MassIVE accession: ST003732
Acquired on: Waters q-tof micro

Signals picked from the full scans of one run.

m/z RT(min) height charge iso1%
838.664 5.86 8.5e3 - -
891.668 5.86 3.0e3 - -
872.616 5.86 2.0e3 1 54
902.701 5.86 1.9e3 - -
918.693 5.86 1.6e3 1 64
828.675 5.87 4.5e3 - -
808.656 5.87 2.5e3 - -
758.595 5.87 1.6e3 - -
762.638 5.89 9.6e3 1 44
659.507 5.89 1.9e3 - -
852.650 5.89 4.2e3 - -
784.611 5.89 2.3e3 - -
760.587 5.89 3.5e3 - -
802.625 5.89 2.5e3 - -
690.651 5.89 2.5e3 1 57
722.509 5.90 2.0e3 1 36
786.602 5.90 2.0e3 - -
576.572 5.90 3.9e3 - -
822.601 5.90 2.9e3 - -
802.614 5.90 2.2e3 1 17
761.588 5.90 2.0e3 - -
830.682 5.90 1.8e3 - -
594.585 5.90 1.4e3 - -
775.601 5.91 3.3e3 - -
594.582 5.91 1.6e3 - -
837.683 5.91 1.4e3 - -
801.623 5.91 9.2e3 1 27
898.670 5.91 2.7e3 1 77
827.659 5.91 1.8e3 - -
658.554 5.91 4.8e3 - -
616.566 5.91 3.6e3 1 48
577.572 5.91 1.9e3 - -
846.595 5.91 1.7e3 1 46
652.632 5.91 1.6e3 - -
794.607 5.91 1.6e3 1 54
746.606 5.91 1.6e3 - -
812.619 5.91 1.4e3 - -
824.619 5.92 8.6e3 1 55
632.538 5.92 2.7e3 - -
808.608 5.92 1.5e3 - -
898.658 5.92 2.2e3 - -
804.581 5.92 2.0e3 1 39
670.558 5.92 1.8e3 - -
791.633 5.92 1.5e3 - -
642.581 5.92 8.9e3 1 55
602.588 5.92 8.5e3 1 47
620.599 5.92 4.5e3 1 36
659.558 5.92 2.3e3 - -
804.591 5.92 2.0e3 1 40
826.637 5.93 6.2e3 1 50
678.651 5.93 4.7e3 1 59
790.559 5.93 2.7e3 - -
685.519 5.93 4.4e3 1 52
669.542 5.93 4.0e3 - -
664.591 5.93 3.4e3 1 48
630.619 5.93 2.8e3 - -
607.565 5.93 1.4e3 - -
648.627 5.94 4.7e3 - -
708.511 5.94 4.3e3 1 43
854.704 5.94 3.0e3 - -
796.586 5.94 2.4e3 1 46
776.608 5.94 1.9e3 - -
804.643 5.94 2.2e3 1 71
869.742 5.94 2.2e3 - -
649.638 5.94 2.0e3 - -
677.549 5.94 1.4e3 1 54
827.700 5.95 5.3e3 - -
770.569 5.95 3.3e3 1 51
761.580 5.95 2.0e3 - -
946.725 5.95 1.9e3 - -
744.595 5.95 1.4e3 1 74
693.523 5.95 1.7e3 1 49
850.655 5.95 2.8e3 - -
704.671 5.95 2.4e3 - -
695.549 5.95 1.5e3 1 57
920.711 5.96 3.6e3 1 71
804.651 5.96 2.0e3 - -
642.574 5.96 1.3e3 - -
631.529 5.96 3.3e3 1 36
647.503 5.96 3.1e3 1 45
906.693 5.97 2.6e3 1 47
858.679 5.97 1.4e3 - -
669.525 5.97 2.6e3 1 47
905.671 5.98 3.4e3 1 91
800.646 5.99 9.7e3 - -
766.657 5.99 9.3e3 1 55
822.624 5.99 9.0e3 - -
826.663 5.99 7.0e3 - -
853.660 5.99 6.8e3 1 60
842.717 5.99 3.0e3 1 42
653.547 5.99 2.7e3 1 58
631.564 5.99 2.5e3 - -
852.647 5.99 2.2e3 - -
746.604 5.99 1.7e3 - -
830.667 5.99 1.0e4 1 58
836.669 5.99 3.1e3 - -
801.687 5.99 2.4e3 - -
856.681 6.00 1.1e4 1 57
704.668 6.00 7.6e3 1 53
833.671 6.00 2.8e3 1 36
790.566 6.00 2.1e3 1 60
646.614 6.00 7.9e3 1 52
850.671 6.00 4.7e3 1 62
708.517 6.00 3.7e3 - -
684.571 6.00 8.3e3 1 50
841.716 6.00 1.8e3 - -
809.626 6.00 1.7e3 - -
787.679 6.00 1.4e3 1 70
784.614 6.01 2.5e3 1 53
832.241 6.01 2.0e3 1 70
801.663 6.01 6.5e3 - -
882.695 6.01 2.1e3 1 70
945.707 6.01 2.7e3 - -
709.514 6.01 1.5e3 - -
812.673 6.02 3.0e3 - -
944.716 6.02 5.1e3 1 52
868.669 6.02 3.2e3 - -
708.510 6.02 3.1e3 - -
972.742 6.02 3.1e3 1 53
644.596 6.02 2.7e3 1 42
761.588 6.02 2.2e3 - -
841.707 6.02 2.1e3 - -
790.551 6.02 1.7e3 - -
660.567 6.02 1.4e3 1 57
849.683 6.03 3.2e3 - -
622.615 6.03 3.1e3 1 44
801.641 6.03 2.6e3 - -
685.446 6.03 1.5e3 - -
805.648 6.03 1.9e3 - -
711.536 6.04 3.9e3 1 45
695.555 6.04 2.6e3 1 44
804.654 6.04 6.2e3 - -
774.631 6.04 5.8e3 1 46
830.674 6.04 6.3e3 - -
774.641 6.04 4.7e3 1 58
642.578 6.04 1.9e3 1 61
658.551 6.04 1.7e3 - -
841.700 6.04 1.4e3 - -
920.709 6.06 4.3e3 1 59
826.640 6.06 3.0e3 - -
602.587 6.06 1.4e3 - -
878.701 6.06 9.3e3 1 62
670.610 6.06 5.0e3 1 44
593.599 6.06 5.5e3 1 47
651.650 6.06 2.6e3 - -
688.607 6.06 2.0e3 - -
666.655 6.06 1.8e3 1 23
634.551 6.06 1.5e3 1 37
649.629 6.07 2.7e3 - -
882.707 6.07 1.6e3 - -
685.513 6.07 1.5e3 - -
892.629 6.07 1.4e3 - -
918.695 6.07 5.4e3 - -
618.581 6.07 2.3e3 - -
596.596 6.08 3.1e3 1 46
839.641 6.08 2.5e3 - -
753.406 6.08 2.1e3 - -
834.691 6.08 1.4e3 - -
669.546 6.08 1.4e3 - -
874.668 6.08 4.0e3 1 57
891.657 6.08 2.9e3 - -
805.675 6.08 2.3e3 - -
712.393 6.08 1.3e3 - -
750.408 6.08 8.0e3 - -
919.700 6.08 3.1e3 - -
848.696 6.08 2.7e3 - -
840.666 6.08 2.5e3 - -
753.412 6.08 2.1e3 - -
712.386 6.08 1.9e3 - -
656.596 6.09 6.8e3 1 56
634.615 6.09 3.4e3 1 54
895.687 6.09 1.9e3 1 33
184.074 6.09 1.4e3 - -
616.603 6.09 7.6e3 1 45
672.569 6.09 5.6e3 1 40
692.663 6.09 3.4e3 1 53
850.668 6.09 2.8e3 - -
895.715 6.09 1.5e3 - -
692.669 6.09 3.6e3 - -
701.409 6.09 1.6e3 - -
834.675 6.10 5.5e3 1 74
650.642 6.10 2.8e3 - -
851.657 6.10 1.8e3 - -
812.698 6.10 6.5e3 1 77
894.695 6.10 2.9e3 - -
840.633 6.10 2.8e3 - -
844.659 6.10 2.7e3 1 60
722.509 6.10 2.2e3 - -
642.623 6.10 1.4e3 1 47
829.691 6.10 7.7e3 - -
798.634 6.10 6.0e3 1 57
790.557 6.10 2.6e3 - -
695.541 6.10 1.3e3 - -
687.579 6.10 1.3e3 - -
814.621 6.11 2.9e3 1 51
784.624 6.11 2.2e3 - -
186.222 6.11 1.3e3 - -
711.381 6.11 4.3e3 - -
706.682 6.11 2.3e3 - -
826.661 6.11 3.3e3 - -
